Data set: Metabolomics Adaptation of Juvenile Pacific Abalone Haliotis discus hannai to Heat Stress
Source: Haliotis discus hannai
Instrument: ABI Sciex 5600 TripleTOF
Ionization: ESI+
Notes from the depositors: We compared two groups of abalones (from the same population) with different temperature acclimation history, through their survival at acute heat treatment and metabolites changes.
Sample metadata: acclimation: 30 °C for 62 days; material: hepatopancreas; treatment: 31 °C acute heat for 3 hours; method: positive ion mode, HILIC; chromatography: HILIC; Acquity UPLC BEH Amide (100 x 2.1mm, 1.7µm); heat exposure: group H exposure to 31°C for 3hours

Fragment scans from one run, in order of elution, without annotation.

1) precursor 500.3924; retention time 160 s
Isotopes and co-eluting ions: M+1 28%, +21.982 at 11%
strong (>30%): 500.387
weak (<5%): 498.835 392.283 236.149

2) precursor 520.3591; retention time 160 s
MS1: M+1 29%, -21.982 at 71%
strong (>30%): 520.354 500.387
weak (<5%): 500.217 236.149 136.065

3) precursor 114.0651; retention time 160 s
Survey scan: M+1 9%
strong (>30%): 44.053
medium (5-30%): 43.034
weak (<5%): 42.039

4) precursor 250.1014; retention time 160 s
strong (>30%): 114.068
medium (5-30%): 86.073 44.052

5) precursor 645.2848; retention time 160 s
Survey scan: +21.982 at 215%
strong (>30%): 184.073
medium (5-30%): 576.397
weak (<5%): 558.369 391.162 235.107 120.081

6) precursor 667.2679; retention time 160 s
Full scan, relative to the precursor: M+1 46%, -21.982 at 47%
strong (>30%): 667.264
medium (5-30%): 645.216
weak (<5%): 649.417 645.408 608.193 607.116 606.995 547.153 536.206 533.204 531.239 530.883 526.411 522.270 521.249 521.137 411.244 373.308 373.194 260.190 184.071 157.048

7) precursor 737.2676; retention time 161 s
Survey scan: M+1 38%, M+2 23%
strong (>30%): 737.276 719.247 667.264 598.377 313.283 252.987 97.030
medium (5-30%): 667.380 649.331 647.245 601.199 565.221 564.212 563.231 549.262 548.192 539.309 530.291 472.107 424.999 366.048 268.101

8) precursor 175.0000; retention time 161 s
strong (>30%): 160.101 157.052 147.058 143.029 132.052 130.068 104.050 100.087 73.067 70.071 60.057 57.071 44.054
medium (5-30%): 91.063 87.064 81.039 71.088 69.073 59.074 58.071 55.058 43.024

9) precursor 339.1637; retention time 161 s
strong (>30%): 339.164 322.132 321.154 313.243 283.152 240.209 235.068 211.097 198.151 170.130 158.087 156.079 101.062 97.034
medium (5-30%): 203.087 202.947 202.093 199.120 139.080 136.062 127.034 56.051

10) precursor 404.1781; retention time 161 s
strong (>30%): 136.064
medium (5-30%): 268.103

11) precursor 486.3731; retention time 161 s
strong (>30%): 136.064
medium (5-30%): 268.103
weak (<5%): 486.372

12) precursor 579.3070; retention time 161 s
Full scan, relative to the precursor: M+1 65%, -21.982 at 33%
strong (>30%): 184.073
medium (5-30%): 576.387 558.386
weak (<5%): 186.077 185.077

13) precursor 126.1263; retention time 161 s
strong (>30%): 84.086 70.070 58.069 42.038
medium (5-30%): 85.090 41.042
weak (<5%): 82.069 81.052 68.056 57.048 56.055 55.037 44.054 43.048 40.024

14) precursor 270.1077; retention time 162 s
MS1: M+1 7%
strong (>30%): 136.064
weak (<5%): 138.068 137.067 119.036

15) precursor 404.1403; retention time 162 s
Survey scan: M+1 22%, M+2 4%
strong (>30%): 136.064
medium (5-30%): 268.103

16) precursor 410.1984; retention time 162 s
strong (>30%): 136.064
medium (5-30%): 268.103
weak (<5%): 410.196

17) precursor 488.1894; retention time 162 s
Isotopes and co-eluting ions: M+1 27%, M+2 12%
strong (>30%): 221.095
medium (5-30%): 268.103 141.141 136.062
weak (<5%): 410.216 159.117 85.029 84.083

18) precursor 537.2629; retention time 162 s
strong (>30%): 537.258 281.049
medium (5-30%): 504.109 493.236 416.031 415.031 342.017 282.056 268.108 221.099 148.069 147.062
weak (<5%): 341.007 327.967 326.957 223.061 222.086 184.073 157.045 149.045 141.138 136.062

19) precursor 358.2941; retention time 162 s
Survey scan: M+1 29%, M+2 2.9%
strong (>30%): 85.031
medium (5-30%): 358.292 60.084
weak (<5%): 299.222 197.191 144.105

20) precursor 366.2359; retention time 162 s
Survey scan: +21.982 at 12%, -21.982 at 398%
strong (>30%): 366.233 253.150 85.031
medium (5-30%): 358.298 299.227 230.252 187.150 164.072 154.091 144.103 137.047 136.065 101.063 95.088 60.084
weak (<5%): 191.069 158.018 152.073 140.066 97.101 71.050 67.056

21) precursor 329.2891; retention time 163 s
strong (>30%): 137.047 119.039 114.093 110.037 94.043
medium (5-30%): 329.289 267.214 242.212 225.197 214.144 198.149 182.196 170.158 120.022 98.985 92.027 82.043 67.032 55.032 46.068
weak (<5%): 83.027 70.068

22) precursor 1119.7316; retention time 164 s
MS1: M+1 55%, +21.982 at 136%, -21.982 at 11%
strong (>30%): 184.075
medium (5-30%): 570.344
weak (<5%): 552.336

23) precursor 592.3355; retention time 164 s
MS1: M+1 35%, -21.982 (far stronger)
strong (>30%): 184.075
medium (5-30%): 570.347 533.259
weak (<5%): 592.329 552.336 86.099

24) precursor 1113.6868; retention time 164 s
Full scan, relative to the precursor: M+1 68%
strong (>30%): 1087.643
medium (5-30%): 570.344 544.326 184.073

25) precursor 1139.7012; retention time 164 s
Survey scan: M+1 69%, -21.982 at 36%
strong (>30%): 1113.662
medium (5-30%): 570.341
weak (<5%): 184.073

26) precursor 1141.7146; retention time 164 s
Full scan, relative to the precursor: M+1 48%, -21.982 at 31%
strong (>30%): 1139.680
medium (5-30%): 570.357
weak (<5%): 572.359 571.354 184.075

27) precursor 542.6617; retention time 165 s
strong (>30%): 184.075
weak (<5%): 86.099

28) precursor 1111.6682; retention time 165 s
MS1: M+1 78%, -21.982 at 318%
strong (>30%): 1093.708
medium (5-30%): 1108.232 570.343 568.318 544.346 542.324 184.073
weak (<5%): 550.388 104.107

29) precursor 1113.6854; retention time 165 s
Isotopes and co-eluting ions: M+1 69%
strong (>30%): 1111.655 570.350 544.329 184.075

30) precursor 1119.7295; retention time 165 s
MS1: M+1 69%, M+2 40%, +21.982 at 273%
strong (>30%): 1113.661
medium (5-30%): 1119.719

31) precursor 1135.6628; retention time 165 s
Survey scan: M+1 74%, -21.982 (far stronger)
strong (>30%): 1135.650 1119.691
medium (5-30%): 566.320
weak (<5%): 1120.528 1120.114 1119.305 1116.251 1114.130 1113.670 1109.636 1024.537 592.349 571.364 570.333 558.352 549.060 548.705 545.323 544.339 533.262 507.231 86.099

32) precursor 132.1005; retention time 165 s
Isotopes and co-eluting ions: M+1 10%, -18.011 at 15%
strong (>30%): 59.077 58.068

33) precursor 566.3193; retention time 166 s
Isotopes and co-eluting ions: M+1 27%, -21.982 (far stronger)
strong (>30%): 566.317 507.247 184.075
medium (5-30%): 556.332 383.251 361.270 146.983 86.100
weak (<5%): 564.576 538.326 104.109

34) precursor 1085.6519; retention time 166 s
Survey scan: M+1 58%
strong (>30%): 1085.637
weak (<5%): 1065.671 544.336 542.308 184.075

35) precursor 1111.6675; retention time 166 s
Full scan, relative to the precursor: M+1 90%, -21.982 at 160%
strong (>30%): 1085.627
medium (5-30%): 542.311
weak (<5%): 570.350 544.336 184.069

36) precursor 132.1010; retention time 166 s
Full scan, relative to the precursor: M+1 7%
strong (>30%): 59.077 58.069
weak (<5%): 42.038

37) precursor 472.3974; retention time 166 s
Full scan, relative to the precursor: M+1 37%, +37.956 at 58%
strong (>30%): 472.391 85.033 58.066
medium (5-30%): 455.352 437.338 145.049 144.100 132.106 83.089 60.082 59.077
weak (<5%): 371.226 227.181 204.120 133.092 125.138 116.068 101.098 73.091 69.076 58.925 57.909

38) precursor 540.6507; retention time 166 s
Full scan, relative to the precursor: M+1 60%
strong (>30%): 185.075 184.075
medium (5-30%): 524.308 186.077 133.089
weak (<5%): 522.311 506.348 496.305 478.304 327.204 284.037 283.043 258.109 256.096 221.132 209.030 177.086 125.003 104.109 86.096 84.046 71.073

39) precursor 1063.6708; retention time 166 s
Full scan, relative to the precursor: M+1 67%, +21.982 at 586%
strong (>30%): 542.318 522.353 505.227 184.073

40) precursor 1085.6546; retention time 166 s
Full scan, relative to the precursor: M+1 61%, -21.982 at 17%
strong (>30%): 1083.615
medium (5-30%): 544.326 542.318 184.073

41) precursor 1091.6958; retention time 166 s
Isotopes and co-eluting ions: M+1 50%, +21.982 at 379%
strong (>30%): 1085.628

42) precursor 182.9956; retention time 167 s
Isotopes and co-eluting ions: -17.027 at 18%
strong (>30%): 152.954
medium (5-30%): 167.976 150.942 137.929 124.924 122.906
weak (<5%): 98.987

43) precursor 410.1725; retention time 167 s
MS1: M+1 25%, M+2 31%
strong (>30%): 120.082
medium (5-30%): 297.125 152.949 150.062 104.053
weak (<5%): 261.127 124.922 103.055 86.062 85.031

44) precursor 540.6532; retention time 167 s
strong (>30%): 464.320 184.073
medium (5-30%): 523.336 446.285 343.013 327.214 283.181 185.070 175.115 144.106 133.090 124.998 109.101 89.063 86.095
weak (<5%): 305.173 292.303 290.192 285.201 284.047 282.193 46.066

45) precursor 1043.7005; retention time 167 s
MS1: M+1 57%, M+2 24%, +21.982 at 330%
strong (>30%): 1043.693
medium (5-30%): 564.302 522.350 505.223
weak (<5%): 1040.427 607.435 520.752 504.333 381.245 359.256 184.073 173.096 146.983 86.096

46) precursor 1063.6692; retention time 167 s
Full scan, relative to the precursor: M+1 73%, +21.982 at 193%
strong (>30%): 1063.654
weak (<5%): 1043.680 542.315 522.350 184.075

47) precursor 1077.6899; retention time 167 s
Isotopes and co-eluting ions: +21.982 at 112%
strong (>30%): 1063.654

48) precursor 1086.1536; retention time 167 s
strong (>30%): 1083.619
medium (5-30%): 542.318
weak (<5%): 544.329 184.075

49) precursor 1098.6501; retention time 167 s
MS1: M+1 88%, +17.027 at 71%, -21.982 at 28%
strong (>30%): 1086.651 1085.642
medium (5-30%): 1098.636 1086.109 542.312
weak (<5%): 557.337 545.340 544.333 543.317 184.069

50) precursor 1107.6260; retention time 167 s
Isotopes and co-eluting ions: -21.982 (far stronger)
strong (>30%): 1107.634 1098.622
medium (5-30%): 1099.129 1086.647 1086.119 566.334 565.297 564.299 542.318
weak (<5%): 1105.587 1099.269 1098.878 1098.463 1098.086 1089.395 1044.170 1016.309 567.297 558.329 557.370 543.297 505.217

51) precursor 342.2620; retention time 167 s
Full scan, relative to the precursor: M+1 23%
strong (>30%): 85.031
medium (5-30%): 60.083
weak (<5%): 330.264 283.190 163.149 144.105 121.103 95.089

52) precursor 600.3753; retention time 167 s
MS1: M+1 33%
strong (>30%): 576.397 542.322 184.071
medium (5-30%): 558.376 262.052 104.108
weak (<5%): 582.255 524.289 508.264 415.246 242.024 185.077

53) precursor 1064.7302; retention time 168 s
strong (>30%): 1061.635
medium (5-30%): 543.320 542.322 523.353 522.341 184.075

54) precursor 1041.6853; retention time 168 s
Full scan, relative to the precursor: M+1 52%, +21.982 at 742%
strong (>30%): 1041.674
medium (5-30%): 1037.642
weak (<5%): 1034.444 703.394 544.339 542.305 522.341 521.323 520.733 520.332 519.323 518.314 496.334 184.077

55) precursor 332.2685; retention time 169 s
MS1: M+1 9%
strong (>30%): 86.036 85.033
medium (5-30%): 332.266 149.061 96.092 95.088 87.033 60.086
weak (<5%): 273.203 207.153 146.112 144.105 113.062 105.039 91.055 81.072 68.060 62.089 61.088 59.063 58.069 45.053

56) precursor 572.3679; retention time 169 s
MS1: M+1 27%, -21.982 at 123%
strong (>30%): 572.366 184.075 104.109
medium (5-30%): 554.355 550.382
weak (<5%): 532.370 86.096

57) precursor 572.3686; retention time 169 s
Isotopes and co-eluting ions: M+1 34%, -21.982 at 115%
strong (>30%): 572.363 184.075 104.109
medium (5-30%): 554.352
weak (<5%): 548.360 258.106 86.097 60.083

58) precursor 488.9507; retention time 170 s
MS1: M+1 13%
strong (>30%): 488.957
weak (<5%): 487.401 471.317 446.300 445.282 429.885 372.860 302.975 257.119 216.096 176.995 157.045 126.064 121.110 108.092 105.118 104.109 96.087 90.023 86.104 60.086 58.074

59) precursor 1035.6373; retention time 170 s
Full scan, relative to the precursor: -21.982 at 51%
strong (>30%): 1035.628
medium (5-30%): 1033.599 518.318
weak (<5%): 570.357 540.294 520.335 519.319 517.307 516.310 484.282 184.075

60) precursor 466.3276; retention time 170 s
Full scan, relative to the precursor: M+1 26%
strong (>30%): 312.323 294.312 44.052
medium (5-30%): 466.330 448.312 392.289 155.010 58.068
weak (<5%): 374.270 311.259 184.071 142.030 97.103 85.030 69.071

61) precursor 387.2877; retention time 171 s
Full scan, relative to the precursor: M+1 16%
strong (>30%): 137.046
weak (<5%): 119.038 117.057 93.072 81.072 79.058

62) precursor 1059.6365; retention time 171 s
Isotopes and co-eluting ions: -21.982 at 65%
strong (>30%): 1031.589
medium (5-30%): 544.336 516.307 184.071
weak (<5%): 1056.325 1032.604 1032.112 1031.724 1031.250 619.410 558.336 530.313 526.314 518.308 504.282 104.107

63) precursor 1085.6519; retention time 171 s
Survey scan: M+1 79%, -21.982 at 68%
strong (>30%): 1065.667
medium (5-30%): 619.404 570.347 542.318 516.291 104.110
weak (<5%): 564.305 550.382 544.342 538.271 184.071
